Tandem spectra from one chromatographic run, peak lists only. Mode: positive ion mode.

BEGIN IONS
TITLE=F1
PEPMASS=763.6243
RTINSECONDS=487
184.0775 100
236.1515 48
480.3795 12
498.3841 45
500.3989 52
501.4070 23
502.4113 22
575.5151 29
576.5130 16
577.5258 97
578.5302 31
760.6223 15
761.6187 14
763.6355 61
END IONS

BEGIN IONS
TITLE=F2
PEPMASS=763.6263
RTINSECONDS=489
184.0753 93
236.1493 30
313.2730 15
498.3784 57
499.3789 30
500.3952 54
501.4007 17
502.4117 20
575.5020 30
577.5190 100
578.5195 38
760.5991 15
761.6195 16
763.6293 94
END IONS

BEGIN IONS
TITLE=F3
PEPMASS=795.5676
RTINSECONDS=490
109.0852 15
123.1170 15
166.0652 16
184.0565 23
184.0816 100
222.0241 23
229.0951 21
376.1036 15
576.5388 17
611.4927 16
647.5988 16
745.4941 17
749.5141 19
792.5477 28
END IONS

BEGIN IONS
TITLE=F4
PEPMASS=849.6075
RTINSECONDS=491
193.0385 3
246.0889 19
275.0320 3
275.1162 100
276.1218 8
849.6144 10
END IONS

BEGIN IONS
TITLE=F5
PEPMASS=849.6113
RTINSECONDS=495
246.0896 17
275.1165 100
276.1203 13
577.5046 3
849.6083 11
END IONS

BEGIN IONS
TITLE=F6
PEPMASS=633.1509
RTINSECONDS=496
162.1161 7
223.0672 12
281.0488 7
285.0112 10
287.0116 7
288.0096 8
301.0606 14
343.0174 9
356.0709 11
357.0686 11
358.0657 18
359.0672 7
575.8868 7
633.1487 100
END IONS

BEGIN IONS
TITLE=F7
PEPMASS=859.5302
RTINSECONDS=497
95.0847 11
96.0913 15
226.1035 15
282.9856 14
283.0223 100
284.0252 17
528.2081 12
562.2860 11
575.5009 12
577.5106 28
663.5403 12
685.5350 15
804.5508 12
859.5216 57
END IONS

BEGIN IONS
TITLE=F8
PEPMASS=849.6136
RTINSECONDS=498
246.0896 22
247.0937 4
274.1111 4
275.1168 100
276.1186 11
277.1241 4
288.1345 5
575.5082 4
849.6116 15
END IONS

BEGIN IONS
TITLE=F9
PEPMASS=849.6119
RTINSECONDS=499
151.1521 4
193.0360 10
246.0865 16
247.0866 4
275.1146 100
276.1198 16
849.5995 9
END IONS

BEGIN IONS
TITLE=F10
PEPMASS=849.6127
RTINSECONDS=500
177.0780 3
246.0900 16
247.0936 3
275.1152 100
276.1227 18
576.5104 3
849.6100 11
END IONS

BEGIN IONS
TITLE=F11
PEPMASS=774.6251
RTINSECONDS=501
95.0911 3
98.9857 3
184.0742 100
185.0729 6
186.0772 5
195.0036 5
577.5111 4
603.5022 3
774.6177 75
END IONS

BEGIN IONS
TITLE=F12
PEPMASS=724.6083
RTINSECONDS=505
130.0890 18
144.0993 14
173.0785 10
175.1186 11
313.2728 13
443.3653 17
456.3581 10
460.3705 37
474.3680 13
475.4109 10
486.3830 19
722.6094 44
722.9584 10
724.6116 100
END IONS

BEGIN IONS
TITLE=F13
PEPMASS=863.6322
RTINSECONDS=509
123.0070 15
254.0660 13
282.9847 23
283.0262 34
284.0388 14
289.1391 100
289.2756 12
290.1067 12
290.1359 18
391.2622 13
449.1245 12
482.3878 12
577.5560 21
859.4567 13
END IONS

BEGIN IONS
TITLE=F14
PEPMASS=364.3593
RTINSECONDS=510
97.1040 15
102.0915 16
111.0836 10
125.0987 11
135.1143 14
169.1457 10
210.0613 14
210.1252 14
229.0974 11
247.2458 17
282.2823 22
284.2933 16
329.1715 13
364.3549 100
END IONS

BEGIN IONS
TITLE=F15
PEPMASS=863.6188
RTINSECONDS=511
239.2859 5
283.0172 6
285.0320 5
289.1320 100
290.1329 7
296.1616 5
575.4946 5
577.5080 7
578.5197 13
599.7903 5
603.5269 12
808.5648 5
859.5209 11
861.5507 6
END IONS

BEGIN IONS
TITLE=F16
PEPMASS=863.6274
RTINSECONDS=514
137.0396 5
227.9131 5
241.1110 4
247.2384 4
283.0194 18
289.1336 100
290.1372 16
432.2795 9
525.1724 4
603.5305 10
649.5828 4
860.5438 11
861.5228 7
863.6221 16
END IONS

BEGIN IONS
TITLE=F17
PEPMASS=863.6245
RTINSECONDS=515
196.9875 6
283.0049 9
283.0289 13
289.0965 12
289.1361 100
290.1366 16
417.1974 6
441.2758 6
577.5146 8
579.5154 6
599.4864 6
859.5046 15
860.5402 17
861.5231 6
END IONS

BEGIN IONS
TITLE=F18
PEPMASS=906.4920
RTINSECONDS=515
181.1476 4
289.9912 6
303.9818 4
305.9805 100
306.9803 19
335.1360 4
352.2863 5
575.5082 6
602.5226 5
603.5319 8
719.4720 5
758.5646 4
904.4935 4
906.4919 12
END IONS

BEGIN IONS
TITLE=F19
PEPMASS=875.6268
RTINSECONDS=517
144.1252 5
180.1323 6
193.0412 8
239.2107 5
266.0003 6
275.1146 100
276.1202 27
575.4026 8
575.5015 8
576.5297 6
601.5182 9
749.6012 6
759.3885 6
875.6337 13
END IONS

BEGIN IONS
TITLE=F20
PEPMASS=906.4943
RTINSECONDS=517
206.0572 9
289.9841 12
303.9774 8
305.9417 40
305.9905 100
307.0013 9
307.1342 13
307.9947 19
461.7824 9
504.1367 9
576.5030 13
736.6212 19
737.5950 8
758.6146 10
END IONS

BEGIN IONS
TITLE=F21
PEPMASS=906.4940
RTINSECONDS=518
138.0973 6
143.0709 7
289.9901 7
305.9801 100
306.9819 25
307.9796 11
474.3951 7
577.5118 8
671.5113 9
736.6104 7
738.6187 6
760.4904 7
902.6339 6
906.4825 19
END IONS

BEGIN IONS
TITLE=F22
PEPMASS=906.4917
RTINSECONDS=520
220.0412 8
255.2498 8
298.0907 8
303.9907 11
305.9840 100
306.9872 16
474.3937 10
560.3885 9
736.6227 15
758.5906 11
759.5950 10
760.4784 11
902.7380 9
906.4792 19
END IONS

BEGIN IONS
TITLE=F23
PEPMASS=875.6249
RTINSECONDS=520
121.1072 11
195.1510 10
208.9013 9
241.1500 10
275.1147 100
276.1234 13
338.2816 10
569.2893 12
575.5031 9
600.5115 9
602.3303 10
603.5137 10
673.5115 10
817.9877 10
END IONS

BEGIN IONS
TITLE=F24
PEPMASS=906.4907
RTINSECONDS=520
102.0988 7
146.9792 7
305.9778 100
306.0345 7
306.9874 13
329.1610 7
331.1465 6
337.2687 6
544.1327 6
575.5129 6
671.5052 8
736.5943 7
903.7616 9
906.4934 21
END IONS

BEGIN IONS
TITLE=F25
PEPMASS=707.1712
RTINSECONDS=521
223.0613 13
236.1454 13
281.0481 9
282.0668 10
301.0771 10
342.0248 11
355.0710 11
356.0766 18
357.0728 14
359.0260 9
431.1029 11
453.2228 9
563.4915 10
707.1656 100
END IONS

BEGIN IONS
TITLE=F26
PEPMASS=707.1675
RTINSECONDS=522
148.0583 9
208.0485 7
223.0643 10
225.0206 7
236.1565 8
268.9939 6
355.0705 15
356.0725 16
357.0820 7
358.0701 7
361.0303 11
474.3796 19
563.4991 8
707.1711 100
END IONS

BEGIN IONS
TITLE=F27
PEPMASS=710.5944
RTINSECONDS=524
109.0938 30
173.0181 52
211.1485 33
236.1528 77
245.1689 35
245.2216 36
446.3507 61
448.3622 31
456.3557 36
472.3770 42
474.3798 100
687.3552 34
708.1669 48
708.5868 36
END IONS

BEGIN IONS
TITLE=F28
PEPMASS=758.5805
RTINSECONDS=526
137.1323 5
184.0745 100
185.0813 4
236.1517 5
313.2706 4
498.3809 9
575.5038 33
576.5051 5
577.5116 12
671.5239 31
672.5206 14
673.5374 6
684.5484 9
758.5889 12
END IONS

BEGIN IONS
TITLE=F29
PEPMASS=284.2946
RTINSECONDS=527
126.0819 9
135.0976 15
174.1219 14
177.0855 12
200.2071 10
215.8929 9
222.8691 10
230.8620 11
252.1622 12
261.8943 8
282.2238 17
282.7475 5
284.2978 100
END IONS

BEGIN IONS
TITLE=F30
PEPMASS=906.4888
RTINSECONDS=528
104.1111 14
205.1945 6
303.9867 9
305.9820 100
306.9805 10
544.0894 6
599.5051 7
736.5959 7
739.6475 7
759.5886 10
788.6062 6
829.5114 6
904.7295 6
906.4835 15
END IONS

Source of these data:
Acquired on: maXis
This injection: method: UPLC C18 reversed phase, maXis Q-TOF, ESI positive; run type: pooled QC
Project: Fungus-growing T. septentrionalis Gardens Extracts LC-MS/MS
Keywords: Trachymyrmex septentrionalis
